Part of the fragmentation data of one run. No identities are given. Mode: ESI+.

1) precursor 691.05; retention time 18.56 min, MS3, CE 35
          mass/charge    Relative intensity
              238.898                    17
              282.910                    10
              349.077                    49
              444.957                    45
              474.734                    13
              493.149                     8
              511.302                    54
              528.500                    23
              529.207                   100
              673.089                    30

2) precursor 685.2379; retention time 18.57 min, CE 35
          mass/charge    Relative intensity
              324.897                    62
              342.675                    43
              343.283                    65
              354.917                     8
              430.196                     6
              468.540                    16
              486.984                    43
              503.315                     8
              504.897                    55
              648.935                    39
              666.895                   100
              667.509                     2

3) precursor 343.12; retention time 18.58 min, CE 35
          mass/charge    Relative intensity
              162.838                    12
              180.828                     3
              288.261                     3
              306.953                     4
              324.262                    10
              324.954                   100

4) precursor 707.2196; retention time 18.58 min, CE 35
          mass/charge    Relative intensity
              365.175                   100

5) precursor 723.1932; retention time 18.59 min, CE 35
          mass/charge    Relative intensity
              381.148                   100
              513.215                    14

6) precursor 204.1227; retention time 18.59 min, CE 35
          mass/charge    Relative intensity
               59.927                     7
              125.955                     3
              145.025                   100
              167.838                     4
              186.033                     5

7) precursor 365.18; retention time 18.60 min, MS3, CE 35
          mass/charge    Relative intensity
              185.135                     7
              203.266                     5
              245.175                    13
              275.113                     3
              305.151                   100
              347.175                    31

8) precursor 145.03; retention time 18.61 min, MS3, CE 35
          mass/charge    Relative intensity
               84.895                   100

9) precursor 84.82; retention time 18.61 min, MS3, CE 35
          mass/charge    Relative intensity
               57.128                   100

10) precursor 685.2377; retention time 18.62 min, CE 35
          mass/charge    Relative intensity
              204.871                     8
              343.110                   100
              352.411                    51
              486.780                    13
              504.926                    22
              587.054                    14
              648.995                    41
              666.428                    83
              667.128                    57

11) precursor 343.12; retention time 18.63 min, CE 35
          mass/charge    Relative intensity
              162.932                    26
              180.816                    11
              270.733                     2
              288.805                     6
              306.336                     5
              307.060                     5
              325.174                   100

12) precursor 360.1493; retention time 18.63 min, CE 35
          mass/charge    Relative intensity
              324.954                    11
              342.930                   100

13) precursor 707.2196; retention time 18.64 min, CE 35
          mass/charge    Relative intensity
              305.349                     2
              365.263                   100

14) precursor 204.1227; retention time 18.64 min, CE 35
          mass/charge    Relative intensity
               59.924                     5
               84.944                    56
              144.888                   100

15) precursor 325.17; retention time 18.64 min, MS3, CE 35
          mass/charge    Relative intensity
              144.965                    66
              162.991                   100
              231.803                    56
              288.812                    76

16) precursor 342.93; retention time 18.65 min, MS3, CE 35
          mass/charge    Relative intensity
              181.145                    36
              288.931                    25
              324.805                   100

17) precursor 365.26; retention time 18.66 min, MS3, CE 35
          mass/charge    Relative intensity
              185.116                     5
              203.015                    34
              245.318                     2
              305.137                    93
              335.189                     3
              347.339                   100

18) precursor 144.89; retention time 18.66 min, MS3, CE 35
          mass/charge    Relative intensity
               84.980                   100

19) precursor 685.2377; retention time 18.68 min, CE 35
          mass/charge    Relative intensity
              324.876                    13
              342.386                    16
              343.030                    31
              405.457                     3
              428.969                     4
              448.776                    13
              475.000                    15
              487.241                     3
              493.002                    43
              504.963                    10
              513.998                     5
              612.153                     5
              640.837                    34
              648.954                    12
              666.913                   100

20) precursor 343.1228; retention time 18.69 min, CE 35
          mass/charge    Relative intensity
              162.804                    12
              246.985                     3
              288.989                     3
              324.370                    21
              325.044                   100

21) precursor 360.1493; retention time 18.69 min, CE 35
          mass/charge    Relative intensity
              324.883                    11
              342.418                    19
              343.087                   100
              351.918                     2

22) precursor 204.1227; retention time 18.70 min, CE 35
          mass/charge    Relative intensity
               59.958                     9
               84.864                    60
              145.002                   100
              185.977                     3

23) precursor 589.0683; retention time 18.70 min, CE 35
          mass/charge    Relative intensity
              276.981                    26
              318.966                     4
              330.994                     9
              336.857                    39
              349.057                     5
              379.081                     5
              397.045                   100
              427.126                     9
              529.007                     6
              552.966                     4
              571.070                    16

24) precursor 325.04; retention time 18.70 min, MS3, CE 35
          mass/charge    Relative intensity
              157.072                   100
              162.803                    46

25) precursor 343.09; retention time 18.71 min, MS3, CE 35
          mass/charge    Relative intensity
              116.732                     8
              163.000                   100
              325.046                     8

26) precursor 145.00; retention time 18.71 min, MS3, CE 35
          mass/charge    Relative intensity
               84.921                   100

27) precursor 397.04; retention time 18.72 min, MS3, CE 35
          mass/charge    Relative intensity
              277.073                    26
              288.896                     7
              307.158                     2
              319.015                    12
              330.983                    33
              336.949                   100
              349.189                     4
              378.637                     4
              379.267                     3

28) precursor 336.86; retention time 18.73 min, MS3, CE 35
          mass/charge    Relative intensity
              277.049                   100

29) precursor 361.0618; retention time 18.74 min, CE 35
          mass/charge    Relative intensity
              168.933                   100

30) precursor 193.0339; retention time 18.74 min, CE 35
          mass/charge    Relative intensity
              146.862                     4
              174.853                   100

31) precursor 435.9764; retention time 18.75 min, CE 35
          mass/charge    Relative intensity
              393.972                   100

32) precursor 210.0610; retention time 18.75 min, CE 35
          mass/charge    Relative intensity
              169.029                     3
              174.947                     5
              192.839                   100

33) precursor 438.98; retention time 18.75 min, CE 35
          mass/charge    Relative intensity
              304.984                     3
              333.046                     8
              377.004                     5
              393.964                    15
              394.973                    25
              402.963                    11
              420.950                   100

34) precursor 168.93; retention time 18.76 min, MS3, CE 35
          mass/charge    Relative intensity
              126.026                     2
              140.941                   100
              151.961                    25

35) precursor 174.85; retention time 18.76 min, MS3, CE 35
          mass/charge    Relative intensity
              128.939                    42
              146.983                   100
              156.905                    98

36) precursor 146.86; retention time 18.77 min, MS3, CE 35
          mass/charge    Relative intensity
              128.836                   100

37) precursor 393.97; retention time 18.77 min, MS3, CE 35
          mass/charge    Relative intensity
              201.991                    65
              213.947                     3
              216.253                     2
              219.848                     4
              231.849                     4
              241.975                     9
              243.863                     3
              259.917                     9
              285.283                     2
              285.954                    19
              303.871                    69
              314.047                     2
              329.901                    62
              332.007                    20
              347.900                   100
              375.811                    11

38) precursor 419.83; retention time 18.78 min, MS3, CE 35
          mass/charge    Relative intensity
              131.148                    54
              198.243                    30
              202.157                    14
              225.713                    13
              226.326                    54
              242.115                    41
              253.644                    11
              258.124                    24
              269.996                   100
              272.330                     8
              286.079                    96
              302.861                    23
              303.982                    52
              313.253                    89
              313.964                    34
              330.383                    57
              332.067                    89
              344.216                    88
              356.925                    33
              357.762                    14
              374.134                    14
              374.870                    61
              375.876                    61
              402.012                     9
              403.635                    32

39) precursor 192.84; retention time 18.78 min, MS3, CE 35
          mass/charge    Relative intensity
              146.957                     6
              174.926                   100

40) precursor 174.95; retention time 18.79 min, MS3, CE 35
          mass/charge    Relative intensity
              129.108                    24
              146.906                    74
              157.002                   100

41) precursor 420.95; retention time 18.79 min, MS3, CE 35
          mass/charge    Relative intensity
              198.980                     8
              200.979                     3
              227.044                     7
              242.877                    21
              244.957                    10
              271.036                    14
              273.079                     2
              287.032                    15
              304.983                   100
              315.010                    22
              330.978                     4
              333.078                    25
              340.948                     2
              349.039                     6
              359.004                    38
              376.960                    22
              385.023                     2
              402.999                    22

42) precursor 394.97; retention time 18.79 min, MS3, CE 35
          mass/charge    Relative intensity
              189.067                     3
              202.041                    27
              203.013                    33
              219.831                     2
              242.199                     2
              243.107                     2
              244.870                     8
              259.394                     3
              260.963                     8
              270.170                     2
              271.056                     3
              285.952                     4
              286.935                    33
              304.090                    21
              304.970                    66
              305.917                     2
              314.909                     5
              322.729                     4
              330.286                    31
              331.031                    47
              333.042                    25
              348.316                    36
              349.005                   100
              358.852                     7
              376.879                    13

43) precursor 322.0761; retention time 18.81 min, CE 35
          mass/charge    Relative intensity
              258.086                     2
              276.075                    10
              286.041                    35
              304.028                   100

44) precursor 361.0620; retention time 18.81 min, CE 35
          mass/charge    Relative intensity
              168.949                   100
              342.952                     2
              343.862                     3

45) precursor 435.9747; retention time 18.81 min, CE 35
          mass/charge    Relative intensity
              394.036                   100
              420.082                     2

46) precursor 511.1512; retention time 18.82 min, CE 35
          mass/charge    Relative intensity
              394.244                   100
              415.699                    29
              483.227                    16
              494.562                    34
              502.984                    37

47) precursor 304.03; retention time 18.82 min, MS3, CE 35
          mass/charge    Relative intensity
              257.978                    23
              275.999                    61
              285.938                   100

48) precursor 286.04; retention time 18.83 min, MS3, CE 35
          mass/charge    Relative intensity
              221.849                     8
              239.906                    22
              244.032                     2
              258.045                   100
              267.998                    18

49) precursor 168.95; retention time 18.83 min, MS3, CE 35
          mass/charge    Relative intensity
              125.738                    11
              140.966                   100
              151.854                    30

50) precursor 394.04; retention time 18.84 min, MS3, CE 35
          mass/charge    Relative intensity
              201.890                    66
              219.898                     4
              241.949                     4
              259.898                     6
              285.956                    14
              304.025                    74
              329.910                    50
              331.971                    14
              347.354                     5
              348.008                   100
              358.017                     5
              375.948                    22

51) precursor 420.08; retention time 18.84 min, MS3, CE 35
          mass/charge    Relative intensity
              271.019                    14
              304.277                    12
              313.986                    11
              330.175                     9
              347.969                    38
              376.037                   100
              379.808                    10

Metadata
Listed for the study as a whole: food metagenome, blank sample
MS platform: LTQ-FT (Thermo Fisher Scientific)
Sample: organism: food metagenome; food: Liquid milk
Dataset: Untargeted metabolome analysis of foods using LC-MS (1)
